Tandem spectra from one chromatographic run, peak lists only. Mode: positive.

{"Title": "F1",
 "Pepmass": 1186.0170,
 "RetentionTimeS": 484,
 "MZ": [591.4954, 617.5118, 1186.0184],
 "height": [431, 999, 391]}

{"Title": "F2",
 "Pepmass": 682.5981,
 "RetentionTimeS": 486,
 "MZ": [59.0623, 88.0771, 236.2347, 247.2489, 339.2937, 340.2931, 369.3487, 383.2869, 383.3039, 440.2302, 441.2449, 493.3885, 496.2651, 497.2733, 552.3348, 553.3563, 577.5721, 603.5380, 608.3944, 609.3851, 609.4044, 609.4219, 646.5978, 647.5577, 664.6121, 664.6401, 665.4579, 682.5888],
 "height": [54, 352, 31, 26, 574, 30, 24, 64, 60, 26, 34, 36, 100, 46, 86, 29, 88, 263, 91, 96, 30, 39, 273, 31, 158, 83, 585, 999]}

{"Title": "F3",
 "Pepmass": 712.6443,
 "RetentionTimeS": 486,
 "MZ": [341.3040, 367.3202, 411.3471, 425.3207, 439.3412, 453.3598, 467.3639, 467.3834, 523.4813, 537.4801, 551.5095, 579.5435, 644.5140, 644.5391, 677.6064, 695.5581, 695.5723, 695.5859, 695.6302],
 "height": [159, 54, 217, 27, 137, 59, 34, 21, 22, 63, 23, 45, 21, 31, 999, 26, 21, 43, 92]}

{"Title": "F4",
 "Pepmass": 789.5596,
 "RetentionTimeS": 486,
 "MZ": [116.9674, 184.0740, 185.0763, 186.0776, 195.0359, 789.5501],
 "height": [47, 586, 103, 23, 999, 131]}

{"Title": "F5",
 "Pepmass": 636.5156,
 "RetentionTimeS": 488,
 "MZ": [59.0628, 261.2147, 262.2449, 263.2396, 264.2679, 266.2841, 282.2828, 311.2520, 337.2729, 339.2863, 341.2965, 430.3796, 441.9779, 442.9949, 578.5981, 600.6151, 601.5244, 601.5750, 618.6063, 618.6343, 619.5303],
 "height": [429, 23, 28, 23, 75, 28, 30, 40, 346, 429, 38, 41, 50, 30, 52, 28, 999, 35, 226, 85, 330]}

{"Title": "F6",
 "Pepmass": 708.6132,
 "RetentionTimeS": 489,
 "MZ": [59.0627, 88.0765, 184.0817, 262.2520, 263.2549, 337.2736, 341.3628, 573.5717, 585.5522, 585.5788, 593.4966, 593.5458, 602.5695, 602.6042, 603.5886, 621.5920, 621.6182, 628.5012, 629.6116, 648.4222, 648.4573, 651.1944, 663.4564, 667.2181, 667.2598, 673.5563, 706.3190, 708.6074],
 "height": [21, 249, 12, 86, 35, 12, 12, 16, 13, 45, 31, 34, 19, 53, 231, 80, 39, 16, 23, 14, 35, 19, 53, 47, 62, 33, 20, 999]}

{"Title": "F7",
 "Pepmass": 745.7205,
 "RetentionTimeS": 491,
 "MZ": [184.0739, 250.2520, 262.2534, 264.2694, 280.2637, 313.2740, 314.2796, 341.3056, 342.3114, 397.3271, 398.3378, 598.5840, 604.5311, 604.5686, 610.5873, 628.6019, 646.6124, 710.6016, 728.6015, 745.7136],
 "height": [42, 24, 178, 31, 43, 24, 20, 30, 28, 27, 24, 30, 39, 21, 97, 999, 294, 120, 42, 241]}

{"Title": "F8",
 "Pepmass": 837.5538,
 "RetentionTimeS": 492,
 "MZ": [217.0185, 642.5828, 643.5277, 654.6126, 778.6077, 837.5614],
 "height": [187, 28, 864, 495, 999, 353]}

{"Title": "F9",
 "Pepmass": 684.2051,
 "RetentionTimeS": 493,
 "MZ": [100.1092, 147.0642, 195.0367, 207.0311, 221.0867, 223.0668, 266.9949, 281.0536, 295.0991, 324.9940, 339.2903, 341.0159, 341.0483, 355.0721, 359.0265, 400.9814, 429.0930, 475.0089, 522.5748, 580.5188, 621.4728, 624.0456, 649.5640, 651.1423, 666.6364, 667.6279, 668.5763, 684.2025],
 "height": [9, 8, 9, 41, 39, 8, 13, 42, 17, 22, 10, 172, 9, 123, 15, 7, 274, 10, 9, 9, 7, 16, 17, 14, 20, 10, 10, 999]}

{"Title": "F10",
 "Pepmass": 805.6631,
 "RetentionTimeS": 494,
 "MZ": [59.0623, 184.0727, 185.0789, 186.0753, 195.0396, 264.2718, 386.2694, 618.6245, 622.4587, 622.4908, 643.5215, 745.5084, 746.4730, 747.6097, 803.0970],
 "height": [122, 999, 318, 154, 82, 56, 51, 65, 65, 140, 157, 126, 127, 208, 66]}

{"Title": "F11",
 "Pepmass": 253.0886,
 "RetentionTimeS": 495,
 "MZ": [59.0630, 88.9378, 114.9527, 116.9686, 134.9789, 152.9882, 195.0369, 253.0913],
 "height": [442, 30, 31, 792, 63, 28, 999, 92]}

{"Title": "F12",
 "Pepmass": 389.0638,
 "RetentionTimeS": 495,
 "MZ": [116.9684, 134.9778, 195.0363, 371.0542, 389.0688],
 "height": [280, 35, 999, 210, 67]}

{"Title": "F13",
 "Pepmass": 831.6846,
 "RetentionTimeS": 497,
 "MZ": [59.0631, 184.0732, 185.0738, 186.0806, 264.2574, 632.5895, 632.6394, 633.6171, 633.6514, 649.6219, 649.6573, 650.6321, 651.6283, 651.6579, 668.6535, 669.6580, 765.5733, 773.5877, 773.5995, 773.6290, 773.6471, 813.6913, 823.6362, 824.6485, 824.6798, 825.6648, 829.0070, 831.6899],
 "height": [14, 93, 16, 13, 12, 11, 33, 20, 16, 33, 17, 11, 55, 29, 22, 124, 12, 12, 31, 17, 33, 179, 24, 18, 13, 15, 28, 999]}

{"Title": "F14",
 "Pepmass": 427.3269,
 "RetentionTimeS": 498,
 "MZ": [81.0718, 104.1082, 118.9242, 136.9361, 162.9471, 180.9592, 184.0731, 195.0393, 222.0202, 232.9876, 240.0258, 240.0438, 247.2459, 262.9854, 264.2708, 295.2056, 308.2109, 322.2169, 324.3265, 368.3876, 401.1786, 406.3391, 412.3182, 416.9897, 418.3216, 419.1800, 425.8173, 427.3293],
 "height": [12, 10, 18, 13, 177, 45, 22, 18, 52, 12, 18, 9, 20, 10, 105, 21, 15, 10, 27, 11, 12, 36, 15, 9, 314, 9, 9, 999]}

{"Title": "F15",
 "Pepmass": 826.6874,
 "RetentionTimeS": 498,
 "MZ": [184.0735, 654.6099, 778.6066, 779.6235, 815.7003, 816.7034],
 "height": [268, 140, 280, 25, 999, 94]}

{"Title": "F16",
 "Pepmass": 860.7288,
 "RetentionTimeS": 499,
 "MZ": [184.0742, 195.0350, 253.0875, 698.6736, 719.6301, 801.5427, 802.6682, 842.6370, 860.7161],
 "height": [111, 38, 52, 34, 129, 24, 999, 24, 258]}

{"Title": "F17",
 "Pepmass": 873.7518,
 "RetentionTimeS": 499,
 "MZ": [184.0740, 815.6981, 873.7526],
 "height": [179, 999, 136]}

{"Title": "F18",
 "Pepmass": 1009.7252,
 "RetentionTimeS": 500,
 "MZ": [184.0735, 815.7004, 1009.7223],
 "height": [131, 999, 246]}

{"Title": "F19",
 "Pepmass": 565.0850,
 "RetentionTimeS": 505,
 "MZ": [116.9689, 195.0361, 268.9546, 311.0013, 329.0077, 353.0461, 371.0544, 565.0834],
 "height": [28, 272, 30, 52, 145, 51, 999, 92]}

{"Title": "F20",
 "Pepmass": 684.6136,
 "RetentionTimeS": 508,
 "MZ": [70.0665, 88.0763, 263.2414, 280.2640, 281.2522, 282.2812, 298.2756, 316.2869, 341.3073, 368.3893, 368.4051, 384.3872, 422.4097, 426.3916, 630.6172, 648.6287, 649.5332, 666.6406, 682.4383, 682.4637, 684.6223],
 "height": [6, 250, 5, 12, 8, 7, 6, 10, 7, 5, 7, 6, 6, 6, 8, 76, 10, 135, 5, 10, 999]}

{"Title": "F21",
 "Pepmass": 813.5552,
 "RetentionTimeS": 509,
 "MZ": [184.0730, 217.0171, 264.2685, 265.2694, 614.6110, 615.6245, 617.6434, 619.5255, 632.6270, 633.6384, 651.6471, 795.6859],
 "height": [662, 722, 124, 61, 20, 79, 21, 999, 36, 289, 25, 798]}

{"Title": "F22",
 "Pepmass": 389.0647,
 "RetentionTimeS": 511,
 "MZ": [116.9690, 134.9793, 195.0369, 371.0547, 389.0648],
 "height": [286, 51, 999, 191, 71]}

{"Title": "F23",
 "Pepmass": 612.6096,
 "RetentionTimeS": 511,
 "MZ": [195.0387, 264.2679, 265.2575, 313.2740, 339.2916, 341.3139, 577.5203, 579.5256, 594.5895, 595.4674, 595.5323, 612.6107],
 "height": [25, 421, 31, 469, 563, 25, 999, 65, 28, 22, 147, 783]}

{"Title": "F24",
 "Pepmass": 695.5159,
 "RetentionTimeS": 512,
 "MZ": [295.1944, 313.2065, 323.2257, 341.2347, 351.2160, 379.2502, 397.2619, 575.4719, 575.4908, 579.4568, 579.5325, 580.5340, 635.4892, 653.4849, 695.5137],
 "height": [102, 21, 165, 24, 12, 27, 13, 10, 10, 13, 11, 460, 407, 9, 999]}

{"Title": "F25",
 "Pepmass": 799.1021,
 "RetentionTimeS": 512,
 "MZ": [217.0185, 393.0375, 411.0478, 587.0590, 605.0729, 799.1060],
 "height": [611, 30, 999, 43, 340, 171]}

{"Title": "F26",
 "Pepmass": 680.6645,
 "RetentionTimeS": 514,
 "MZ": [59.0633, 236.2405, 263.2379, 264.2711, 381.2986, 383.1377, 383.3156, 407.3159, 409.3308, 439.2047, 495.2664, 547.4745, 551.3292, 575.5031, 603.5380, 604.6035, 607.3900, 621.0470, 622.6157, 662.6224, 663.4536, 663.5561, 678.4935, 680.6648],
 "height": [175, 9, 10, 6, 34, 7, 90, 103, 29, 13, 55, 7, 68, 120, 9, 46, 83, 9, 12, 6, 263, 6, 9, 999]}

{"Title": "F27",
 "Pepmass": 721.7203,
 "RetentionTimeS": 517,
 "MZ": [59.0629, 184.0717, 236.2358, 254.2475, 264.2683, 321.2095, 323.2244, 339.2204, 341.2392, 377.2360, 451.2144, 580.5333, 586.5854, 604.6014, 622.6135, 630.6229, 661.5046],
 "height": [84, 28, 139, 20, 37, 545, 133, 77, 34, 125, 25, 127, 38, 661, 215, 24, 999]}

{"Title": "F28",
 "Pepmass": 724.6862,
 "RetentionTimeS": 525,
 "MZ": [59.0617, 250.2582, 264.2694, 265.2685, 265.2778, 282.2802, 369.3556, 407.3582, 451.3452, 523.4800, 601.6184, 607.6145, 609.5640, 618.6164, 619.6199, 621.0141, 621.0655, 625.6300, 625.6582, 636.6279, 637.6274, 658.5957, 664.4453, 680.5901, 689.6286, 706.6809, 724.6897],
 "height": [32, 38, 173, 61, 51, 53, 81, 24, 24, 28, 74, 62, 33, 194, 999, 29, 40, 94, 40, 81, 336, 24, 58, 23, 32, 31, 512]}

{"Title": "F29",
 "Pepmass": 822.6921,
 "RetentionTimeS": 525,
 "MZ": [59.0623, 184.0743, 507.3788, 523.3817, 523.4035, 523.4301, 525.4148, 549.4283, 549.4471, 563.4491, 577.5377, 603.5390, 603.5587, 628.5792, 628.6115, 633.5518, 652.5664, 658.6093, 745.6026, 760.5676, 762.5686, 762.5958, 763.4567, 763.5504, 763.5967, 787.6478, 805.6061, 805.6631],
 "height": [106, 347, 81, 146, 430, 184, 290, 114, 128, 158, 103, 302, 117, 90, 64, 168, 92, 999, 61, 353, 174, 186, 113, 191, 212, 86, 78, 104]}

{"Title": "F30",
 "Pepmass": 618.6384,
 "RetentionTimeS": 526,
 "MZ": [238.2529, 250.2534, 252.2689, 264.2687, 268.2655, 282.2796, 588.6041, 600.6100],
 "height": [29, 349, 93, 999, 58, 170, 52, 241]}

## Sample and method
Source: Homo sapiens
Material: fasted plasma
Clinical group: bipolar disorder (type I)
Method: positive mode QTOF
Title: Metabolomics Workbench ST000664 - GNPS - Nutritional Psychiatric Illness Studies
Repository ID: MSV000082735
